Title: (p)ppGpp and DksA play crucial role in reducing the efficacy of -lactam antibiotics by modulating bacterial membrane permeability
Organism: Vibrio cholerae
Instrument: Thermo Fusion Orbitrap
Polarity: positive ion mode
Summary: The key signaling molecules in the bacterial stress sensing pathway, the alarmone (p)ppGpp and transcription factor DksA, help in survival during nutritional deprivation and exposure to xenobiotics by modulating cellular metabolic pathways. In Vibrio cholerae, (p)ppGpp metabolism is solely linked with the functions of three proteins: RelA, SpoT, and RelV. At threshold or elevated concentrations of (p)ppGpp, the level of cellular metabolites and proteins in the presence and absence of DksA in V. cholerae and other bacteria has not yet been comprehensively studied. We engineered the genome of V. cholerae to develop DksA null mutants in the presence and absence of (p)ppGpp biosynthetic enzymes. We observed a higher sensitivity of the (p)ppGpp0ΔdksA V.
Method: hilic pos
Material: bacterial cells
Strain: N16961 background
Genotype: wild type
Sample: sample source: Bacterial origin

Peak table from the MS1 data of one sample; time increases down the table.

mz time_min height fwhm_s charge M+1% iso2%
234.134 2.55 1.5e4 9 - - -
342.104 2.55 1.5e4 19 - - -
188.092 2.55 1.4e4 16 - - -
357.115 2.55 1.3e4 18 - - -
631.971 2.55 1.3e4 7 - - -
298.907 2.55 1.2e4 10 - - -
349.095 2.55 1.0e4 18 - - -
175.999 2.58 6.9e4 16 - - -
244.264 2.58 6.1e4 7 - - -
137.065 2.58 4.6e4 7 - - -
196.984 2.58 4.3e4 16 - - -
312.326 2.58 2.2e4 10 - - -
348.326 2.58 1.8e4 25 - - -
258.170 2.58 1.6e4 19 - - -
137.025 2.58 1.5e4 14 - - -
430.244 2.58 1.4e4 145 - - -
144.066 2.58 1.3e4 12 - - -
226.048 2.58 1.2e4 7 - - -
292.220 2.58 9.1e3 211 - - -
189.052 2.58 7.9e3 7 - - -
315.253 2.58 7.6e3 35 - - -
337.314 2.58 7.1e3 10 - - -
153.127 2.58 7.0e3 23 - - -
243.288 2.58 6.4e3 16 - - -
282.279 2.58 6.3e3 33 - - -
166.951 2.61 5.3e4 10 - - -
331.125 2.61 5.2e4 10 - - -
272.186 2.61 4.8e4 9 - - -
475.954 2.61 3.5e4 19 - - -
253.095 2.61 2.6e4 12 - - -
276.268 2.61 2.1e4 9 - - -
332.218 2.61 2.0e4 30 - - -
384.163 2.61 1.8e4 21 - - -
119.035 2.61 1.5e4 16 - - -
340.991 2.61 1.3e4 12 - - -
158.012 2.61 1.2e4 55 - - -
175.030 2.61 1.1e4 10 - - -
150.977 2.61 1.0e4 7 - - -
458.905 2.61 8.9e3 7 - - -
250.105 2.61 8.7e3 9 - - -
359.984 2.61 8.2e3 33 - - -
400.794 2.61 8.1e3 10 - - -
177.997 2.61 7.9e3 9 - - -
137.944 2.61 7.6e3 9 - - -
538.060 2.61 7.4e3 9 - - -
181.083 2.61 7.3e3 12 - - -
110.071 2.61 6.4e3 12 - - -
71.086 2.61 6.1e3 21 - - -
437.998 2.64 8.9e4 18 1 14 49
184.064 2.64 5.1e4 18 - - -
295.066 2.64 3.4e4 12 - - -
356.965 2.64 2.6e4 16 - - -
137.027 2.64 2.0e4 9 - - -
325.102 2.64 1.8e4 19 - - -
137.140 2.64 1.7e4 9 - - -
382.823 2.64 1.6e4 12 - - -
380.826 2.64 1.6e4 12 - - -
465.017 2.64 1.6e4 18 - - -
430.898 2.64 1.6e4 11 - - -
513.928 2.64 1.5e4 18 - - -
137.060 2.64 1.4e4 21 - - -
505.184 2.64 1.4e4 173 - - -
203.081 2.64 1.3e4 10 - - -
651.212 2.64 1.2e4 18 - - -
589.858 2.64 1.1e4 16 - - -
647.969 2.64 1.0e4 9 - - -
530.688 2.64 9.3e3 9 - - -
408.902 2.64 9.1e3 7 - - -
480.280 2.64 8.9e3 32 - - -
460.903 2.64 8.6e3 7 - - -
721.507 2.64 7.4e3 32 - - -
248.186 2.64 7.2e3 34 - - -
174.973 2.64 7.1e3 12 - - -
200.023 2.64 6.8e3 21 - - -
348.091 2.66 6.2e4 23 - - -
316.309 2.66 3.7e4 9 - - -
302.284 2.66 2.4e4 7 - - -
402.021 2.66 2.3e4 18 - - -
477.951 2.66 2.1e4 16 - - -
165.051 2.66 2.1e4 51 - - -
500.104 2.66 2.1e4 14 - - -
585.863 2.66 1.9e4 14 - - -
398.797 2.66 1.8e4 11 - - -
689.168 2.66 1.7e4 18 - - -
511.931 2.66 1.7e4 18 - - -
110.035 2.66 1.7e4 16 - - -
396.800 2.66 1.4e4 10 - - -
571.887 2.66 1.4e4 14 - - -
358.963 2.66 1.2e4 12 - - -
365.062 2.66 1.2e4 19 - - -
569.889 2.66 1.2e4 11 - - -
322.867 2.66 1.1e4 10 - - -
432.895 2.66 9.8e3 11 - - -
137.030 2.66 8.8e3 14 - - -
663.791 2.66 7.8e3 11 - - -
261.037 2.66 7.7e3 26 - - -
548.659 2.66 7.3e3 7 - - -
689.495 2.66 7.0e3 23 - - -
300.202 2.66 6.6e3 26 - - -
546.662 2.66 6.6e3 9 - - -
